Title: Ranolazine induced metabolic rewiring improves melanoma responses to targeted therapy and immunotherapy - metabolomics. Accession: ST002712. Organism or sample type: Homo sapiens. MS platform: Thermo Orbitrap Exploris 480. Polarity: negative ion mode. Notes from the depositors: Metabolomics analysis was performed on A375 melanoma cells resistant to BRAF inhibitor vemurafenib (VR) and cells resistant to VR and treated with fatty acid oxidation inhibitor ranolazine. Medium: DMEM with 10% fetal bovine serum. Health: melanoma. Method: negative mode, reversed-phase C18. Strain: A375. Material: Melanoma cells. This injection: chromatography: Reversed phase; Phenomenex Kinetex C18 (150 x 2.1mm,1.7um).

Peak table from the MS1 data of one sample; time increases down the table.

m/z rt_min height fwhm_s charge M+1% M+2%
180.034 2.07 6.7e4 1 - - -
385.223 2.07 5.2e4 1 - - -
832.513 2.07 1.9e5 6 - - -
957.004 2.07 1.1e5 2 - - -
443.229 2.07 8.6e4 3 - - -
568.363 2.07 8.0e4 2 - - -
349.242 2.08 1.2e5 1 - - -
214.153 2.08 1.1e5 4 - - -
193.087 2.08 7.9e4 2 - - -
257.103 2.08 6.1e4 3 - - -
838.560 2.08 5.1e5 10 - - -
106.041 2.08 4.7e5 2 - - -
462.257 2.08 3.8e5 2 2 58 -
289.087 2.08 2.7e5 1 - - -
480.310 2.08 2.5e5 4 1 29 -
582.378 2.08 1.8e5 4 - - -
286.202 2.08 1.7e5 1 - - -
315.218 2.08 1.5e5 2 - - -
237.150 2.08 1.5e5 2 - - -
226.181 2.08 1.4e5 1 - - -
437.268 2.08 1.4e5 2 - - -
483.260 2.08 1.3e5 5 - - -
315.145 2.08 9.7e4 7 - - -
243.124 2.08 9.1e4 2 - - -
501.250 2.08 9.0e4 1 - - -
313.165 2.08 8.9e4 2 - - -
429.286 2.08 8.0e4 1 - - -
409.262 2.08 7.9e4 1 - - -
441.250 2.08 7.2e4 4 - - -
389.218 2.08 6.6e4 2 - - -
851.564 2.08 6.5e4 2 - - -
117.056 2.08 5.8e4 2 - - -
445.150 2.09 5.6e5 2 1 37 -
782.497 2.09 2.5e5 6 - - -
277.145 2.09 1.8e5 1 - - -
431.135 2.09 1.8e5 1 - - -
733.486 2.09 1.6e5 5 1 47 -
785.517 2.09 1.5e5 6 - - -
281.176 2.09 1.4e5 3 - - -
87.393 2.09 1.0e5 7 - - -
97.041 2.09 8.0e4 5 - - -
719.535 2.09 7.8e4 3 - - -
211.095 2.09 7.7e4 1 - - -
850.561 2.09 6.9e4 2 - - -
389.255 2.09 6.7e4 2 - - -
80.917 2.09 5.6e4 2 - - -
427.234 2.09 5.4e4 2 - - -
240.059 2.09 5.3e5 2 - - -
473.403 2.09 4.0e5 2 1 37 -
449.312 2.09 2.0e5 2 - - -
224.028 2.09 1.6e5 1 - - -
959.521 2.09 1.5e5 4 2 61 -
463.289 2.09 1.1e5 1 - - -
833.516 2.09 9.8e4 4 - - -
225.025 2.09 9.3e4 1 - - -
842.591 2.09 8.7e4 5 - - -
970.011 2.09 6.0e4 2 - - -
99.009 2.09 5.9e4 2 - - -
585.328 2.10 3.7e5 2 1 35 -
459.166 2.10 2.5e5 2 - - -
431.170 2.10 1.8e5 1 - - -
225.111 2.10 1.3e5 2 - - -
384.176 2.10 1.1e5 3 - - -
863.564 2.10 1.0e5 7 - - -
117.019 2.10 6.5e4 4 - - -
116.972 2.10 5.8e4 3 - - -
271.192 2.10 6.1e5 2 - - -
720.897 2.10 3.7e5 2 2 65 -
361.223 2.10 2.6e5 2 - - -
741.527 2.10 1.5e5 9 - - -
421.057 2.10 1.0e5 1 - - -
216.854 2.10 7.8e4 7 - - -
156.991 2.10 7.3e4 4 - - -
269.140 2.10 7.1e4 1 - - -
347.094 2.10 7.0e4 3 - - -
848.544 2.10 6.6e4 4 - - -
758.498 2.11 5.3e5 9 1 48 -
774.528 2.11 5.3e5 8 1 49 -
366.168 2.11 3.7e5 10 1 22 -
809.516 2.11 2.5e5 7 - - -
957.509 2.11 2.2e5 3 2 104 -
227.028 2.11 1.9e5 1 - - -
299.099 2.11 1.6e5 5 - - -
766.414 2.11 1.6e5 4 - - -
347.208 2.11 1.6e5 2 - - -
97.328 2.11 1.5e5 4 - - -
259.137 2.11 1.3e5 1 - - -
301.202 2.11 1.2e5 4 - - -
806.498 2.11 1.1e5 5 - - -
359.244 2.11 1.0e5 5 - - -
773.534 2.11 9.2e4 5 - - -
345.228 2.11 8.8e4 6 - - -
945.004 2.11 8.7e4 2 2 135 -
406.308 2.11 8.5e4 5 - - -
87.045 2.11 7.8e4 3 - - -
358.123 2.11 7.3e4 3 - - -
419.328 2.11 7.3e4 2 - - -
581.370 2.11 6.8e4 2 - - -
285.134 2.11 6.2e4 2 - - -
283.191 2.11 5.0e5 2 1 17 -
367.161 2.11 4.0e5 15 - - -
357.228 2.11 3.0e5 3 1 28 -
655.385 2.11 2.4e5 6 - - -
375.309 2.11 1.3e5 4 - - -
377.273 2.11 1.3e5 4 - - -
389.237 2.11 1.0e5 9 - - -
461.240 2.11 1.0e5 3 - - -
689.496 2.11 9.5e4 6 - - -
385.223 2.11 9.2e4 3 - - -
888.571 2.11 8.9e4 4 - - -
641.091 2.11 8.6e4 5 - - -
762.540 2.11 8.2e4 2 - - -
331.140 2.11 6.7e4 7 - - -
163.076 2.11 1.7e5 1 - - -
389.331 2.11 1.1e5 2 - - -
371.084 2.11 9.9e4 5 - - -
812.970 2.11 8.1e4 8 - - -
113.061 2.11 5.8e4 2 - - -
823.533 2.11 5.3e4 2 - - -
443.196 2.12 5.0e5 15 1 18 -
371.138 2.12 4.5e5 12 - - -
431.177 2.12 1.2e5 6 - - -
431.247 2.12 1.0e5 2 - - -
858.526 2.12 9.9e4 3 - - -
299.150 2.12 8.3e4 2 - - -
446.357 2.12 7.0e4 4 - - -
103.040 2.12 6.9e4 4 - - -
329.197 2.12 6.2e4 2 - - -
766.917 2.12 6.4e4 3 - - -
219.088 2.13 1.6e5 13 - - -
223.134 2.13 8.8e4 1 - - -
459.260 2.13 4.9e5 1 - - -
227.402 2.13 3.2e5 4 - - -
195.139 2.13 2.7e5 1 - - -
389.255 2.13 2.4e5 2 - - -
287.223 2.13 2.0e5 2 - - -
359.262 2.13 1.8e5 5 - - -
641.370 2.13 1.8e5 7 - - -
305.176 2.13 1.4e5 2 - - -
213.186 2.13 1.3e5 11 - - -
472.347 2.13 1.3e5 1 - - -
287.186 2.13 1.0e5 2 - - -
355.249 2.13 8.3e4 1 - - -
865.578 2.13 6.8e4 3 - - -
243.197 2.14 6.9e5 2 1 21 -
389.274 2.14 5.4e5 15 - - -
341.233 2.14 2.9e5 1 - - -
422.258 2.14 1.2e5 6 - - -
399.239 2.14 1.1e5 4 - - -
427.201 2.14 6.7e4 2 - - -
314.242 2.14 6.1e4 2 - - -
219.103 2.14 3.1e5 1 - - -
450.257 2.14 2.7e5 2 2 53 -
419.283 2.14 2.7e5 7 - - -
313.202 2.14 2.3e5 3 - - -
375.277 2.14 2.0e5 9 - - -
297.207 2.14 1.7e5 3 - - -
420.153 2.14 1.5e5 6 - - -
656.389 2.14 1.3e5 5 - - -
765.913 2.14 1.2e5 6 - - -
375.309 2.14 1.2e5 2 - - -
463.265 2.14 1.1e5 2 - - -
533.370 2.14 1.0e5 1 - - -
492.346 2.14 9.9e4 13 - - -
245.103 2.14 8.0e4 5 - - -
501.271 2.14 7.8e4 2 - - -
817.580 2.14 7.6e4 3 - - -
93.824 2.14 6.6e4 8 - - -
470.286 2.14 5.6e4 3 - - -
442.329 2.15 2.9e5 1 - - -
412.171 2.15 2.4e5 11 - - -
428.313 2.15 2.0e5 1 - - -
382.308 2.15 2.0e5 1 - - -
191.108 2.15 1.4e5 4 - - -
308.198 2.15 1.2e5 13 - - -
557.461 2.15 1.1e5 2 - - -
243.160 2.15 1.0e5 6 - - -
355.107 2.15 8.9e4 3 - - -
404.328 2.15 8.8e4 5 - - -
359.120 2.15 6.7e4 3 - - -
241.108 2.15 6.2e4 4 - - -
417.268 2.15 4.6e5 15 - - -
106.041 2.15 2.6e5 3 - - -
351.217 2.15 9.6e4 5 - - -
315.218 2.15 9.5e4 2 - - -
378.302 2.15 9.0e4 3 - - -
103.040 2.15 7.7e4 4 - - -
750.536 2.15 6.7e4 5 - - -
95.025 2.15 6.2e4 2 - - -
237.150 2.15 5.6e4 2 - - -
131.035 2.15 5.4e4 3 - - -
473.218 2.15 4.5e5 1 1 35 -
375.239 2.15 3.4e5 1 - - -
421.106 2.15 2.7e5 1 - - -
169.123 2.15 1.4e5 5 - - -
361.223 2.15 1.3e5 2 - - -
459.202 2.15 1.3e5 1 - - -
384.177 2.15 1.1e5 4 - - -
385.171 2.15 1.0e5 5 - - -
779.590 2.15 6.4e4 2 - - -
134.047 2.15 5.2e4 2 - - -
299.223 2.16 3.9e5 2 - - -
404.150 2.16 2.1e5 2 - - -
97.328 2.16 1.8e5 5 - - -
375.309 2.16 1.4e5 5 - - -
377.200 2.16 1.3e5 1 - - -
241.217 2.16 1.3e5 19 - - -
87.045 2.16 1.1e5 3 - - -
199.134 2.16 8.7e4 4 - - -
269.249 2.16 7.2e4 3 - - -
420.287 2.16 6.9e4 2 - - -
501.111 2.16 6.9e4 6 - - -
833.516 2.16 6.8e4 1 - - -
287.150 2.16 5.5e4 1 - - -
222.077 2.16 4.6e5 1 - - -
343.267 2.16 4.4e5 15 - - -
413.166 2.16 2.1e5 2 - - -
435.278 2.16 1.6e5 14 - - -
355.249 2.16 1.0e5 3 - - -
369.265 2.16 9.1e4 2 - - -
523.295 2.17 1.2e5 1 - - -
387.239 2.17 9.6e4 7 - - -
452.294 2.17 8.0e4 4 - - -
340.239 2.17 7.8e4 2 - - -
175.080 2.17 7.3e4 4 - - -
68.996 2.17 6.3e4 4 - - -
271.119 2.17 6.3e4 5 - - -
239.126 2.17 6.0e5 1 - - -
307.078 2.17 2.8e5 1 - - -
403.252 2.17 2.6e5 16 1 22 -
225.111 2.17 2.5e5 1 - - -
565.396 2.17 1.7e5 1 - - -
631.516 2.17 1.4e5 1 - - -
597.368 2.17 1.4e5 14 - - -
541.305 2.17 1.4e5 1 - - -
585.492 2.17 1.1e5 2 - - -
503.163 2.17 9.7e4 12 - - -
373.223 2.17 7.4e4 2 - - -
166.994 2.17 6.6e4 6 - - -
524.042 2.18 3.4e5 1 - - -
839.487 2.18 1.9e5 1 1 60 -
289.087 2.18 1.9e5 2 - - -
122.017 2.18 1.7e5 1 - - -
381.049 2.18 1.3e5 1 - - -
113.024 2.18 9.2e4 6 - - -
242.184 2.18 7.9e4 2 - - -
122.516 2.18 7.5e4 1 - - -
445.138 2.18 6.9e4 4 - - -
227.399 2.18 6.2e5 6 - - -
570.068 2.18 3.3e5 2 - - -
526.039 2.18 1.6e5 1 - - -
573.043 2.18 1.4e5 1 - - -
185.118 2.18 1.2e5 5 - - -
418.271 2.18 1.2e5 11 - - -
627.961 2.18 1.1e5 1 - - -
297.171 2.19 1.6e5 1 - - -
406.307 2.19 1.1e5 8 - - -
137.892 2.19 9.5e4 8 - - -
431.320 2.19 7.6e4 4 - - -
510.263 2.19 6.9e4 8 - - -
672.498 2.19 6.0e4 4 - - -
311.223 2.19 2.7e5 5 - - -
421.299 2.19 2.5e5 8 - - -
404.292 2.19 2.4e5 15 - - -
762.456 2.19 1.9e5 5 - - -
277.181 2.19 8.7e4 1 - - -
293.175 2.19 8.2e4 1 - - -
365.172 2.19 6.9e4 4 - - -
589.336 2.19 5.6e4 2 - - -
404.310 2.20 1.8e5 14 - - -
65.015 2.20 8.5e4 5 - - -
598.371 2.20 7.1e4 2 - - -
409.262 2.20 7.1e4 2 - - -
822.528 2.20 6.4e4 2 - - -
187.134 2.20 6.1e4 1 - - -
227.402 2.20 3.2e5 3 - - -
450.297 2.20 1.8e5 6 - - -
385.171 2.20 7.0e4 3 - - -
327.218 2.20 5.1e5 2 1 20 -
521.182 2.20 3.7e5 1 1 28 -
390.276 2.20 1.3e5 12 - - -
507.166 2.20 1.2e5 1 - - -
320.902 2.20 1.1e5 1 - - -
319.177 2.20 8.0e4 10 - - -
879.503 2.20 6.2e4 2 - - -
430.871 2.21 6.5e5 2 - - -
241.181 2.21 5.5e5 3 1 15 -
426.877 2.21 5.1e5 1 - - -
391.270 2.21 4.8e5 2 1 23 -
257.212 2.21 3.9e5 2 1 19 -
488.895 2.21 3.6e5 1 - - -
569.333 2.21 3.3e5 2 1 34 -
432.868 2.21 2.4e5 1 - - -
318.905 2.21 2.4e5 1 - - -
474.879 2.21 2.4e5 1 - - -
490.892 2.21 2.3e5 1 - - -
476.876 2.21 2.1e5 1 - - -
316.908 2.21 1.9e5 2 - - -
381.241 2.21 1.8e5 2 - - -
486.898 2.21 1.4e5 1 - - -
325.257 2.21 1.3e5 5 - - -
242.176 2.21 9.3e4 3 - - -
99.045 2.21 5.7e4 3 - - -
389.255 2.21 3.4e5 3 - - -
653.358 2.21 2.5e5 5 - - -
421.281 2.21 2.4e5 2 - - -
227.165 2.21 2.0e5 2 - - -
309.207 2.21 1.1e5 12 - - -
387.275 2.21 1.0e5 9 - - -
547.386 2.21 6.8e4 2 - - -
146.966 2.22 9.6e4 13 - - -
536.406 2.22 9.2e4 2 - - -
273.207 2.22 7.2e4 1 - - -
315.254 2.22 4.1e5 1 1 19 -
225.150 2.22 2.9e5 2 - - -
284.268 2.22 2.6e5 16 - - -
687.578 2.22 2.2e5 7 - - -
509.261 2.22 2.2e5 6 - - -
126.965 2.22 1.1e5 7 - - -
343.249 2.22 1.1e5 5 - - -
789.527 2.22 9.1e4 13 - - -
394.114 2.22 7.8e4 5 - - -
359.244 2.22 6.8e4 3 - - -
270.216 2.22 6.6e4 2 - - -
314.077 2.23 4.9e5 1 - - -
405.304 2.23 4.9e5 10 - - -
701.594 2.23 4.2e5 12 1 65 -
299.223 2.23 4.0e5 1 - - -
611.402 2.23 3.5e5 7 1 56 -
403.325 2.23 3.4e5 14 - - -
297.047 2.23 3.2e5 2 - - -
451.291 2.23 3.1e5 15 1 29 -
617.482 2.23 3.1e5 11 - - -
381.195 2.23 3.0e5 6 - - -
579.357 2.23 2.8e5 9 - - -
427.182 2.23 2.5e5 5 - - -
361.278 2.23 2.4e5 14 - - -
418.344 2.23 2.3e5 12 - - -
97.328 2.23 2.3e5 3 - - -
447.171 2.23 2.0e5 13 - - -
332.244 2.23 1.3e5 1 - - -
98.025 2.23 1.3e5 3 - - -
387.294 2.23 1.2e5 10 - - -
457.212 2.23 1.0e5 5 - - -
677.449 2.23 1.0e5 13 - - -
561.438 2.23 1.0e5 16 - - -
359.165 2.23 9.9e4 4 - - -
547.422 2.23 9.6e4 9 - - -
598.370 2.23 8.6e4 2 - - -
439.183 2.23 8.2e4 3 - - -
587.238 2.23 7.6e4 4 - - -
97.041 2.23 6.7e4 5 - - -
593.389 2.23 6.3e4 5 - - -
403.270 2.23 5.0e5 2 1 36 -
91.022 2.23 4.1e5 1 - - -
346.260 2.23 3.6e5 2 - - -
315.075 2.23 3.4e5 1 - - -
587.471 2.23 2.5e5 1 - - -
385.260 2.23 2.4e5 2 - - -
464.315 2.23 1.7e5 6 - - -
253.181 2.23 1.6e5 5 - - -
791.487 2.23 1.6e5 2 - - -
297.243 2.23 1.3e5 5 - - -
299.044 2.23 9.9e4 3 - - -
99.009 2.23 9.3e4 2 - - -
379.226 2.23 8.2e4 2 - - -
93.824 2.23 7.9e4 11 - - -
502.081 2.24 4.2e5 1 - - -
352.202 2.24 4.2e5 13 - - -
563.381 2.24 1.3e5 1 - - -
134.047 2.24 8.2e4 8 - - -
378.301 2.24 7.1e4 3 - - -
611.037 2.24 3.0e5 1 - - -
535.403 2.24 2.6e5 5 - - -
524.278 2.24 2.3e5 2 - - -
688.581 2.24 1.8e5 5 - - -
779.590 2.24 1.6e5 6 - - -
905.518 2.24 1.6e5 3 - - -
654.360 2.24 1.1e5 11 - - -
394.281 2.24 1.0e5 3 - - -
345.283 2.24 9.5e4 12 - - -
786.673 2.24 8.9e4 9 - - -
379.244 2.24 7.4e4 2 - - -
145.051 2.24 6.5e4 4 - - -
454.274 2.24 4.5e5 22 1 21 -
706.900 2.24 4.3e5 4 2 101 -
790.552 2.24 3.2e5 8 - - -
325.239 2.24 2.5e5 2 - - -
594.376 2.24 2.2e5 10 - - -
629.027 2.24 1.9e5 1 - - -
618.485 2.24 1.9e5 6 - - -
408.269 2.24 1.9e5 13 - - -
931.534 2.24 1.4e5 2 1 55 -
404.328 2.24 1.2e5 3 - - -
419.329 2.24 1.2e5 9 - - -
183.139 2.24 9.6e4 4 - - -
829.488 2.24 7.8e4 2 - - -
392.309 2.25 6.0e5 17 1 15 -
377.299 2.25 5.2e5 17 - - -
473.385 2.25 5.1e5 9 1 28 -
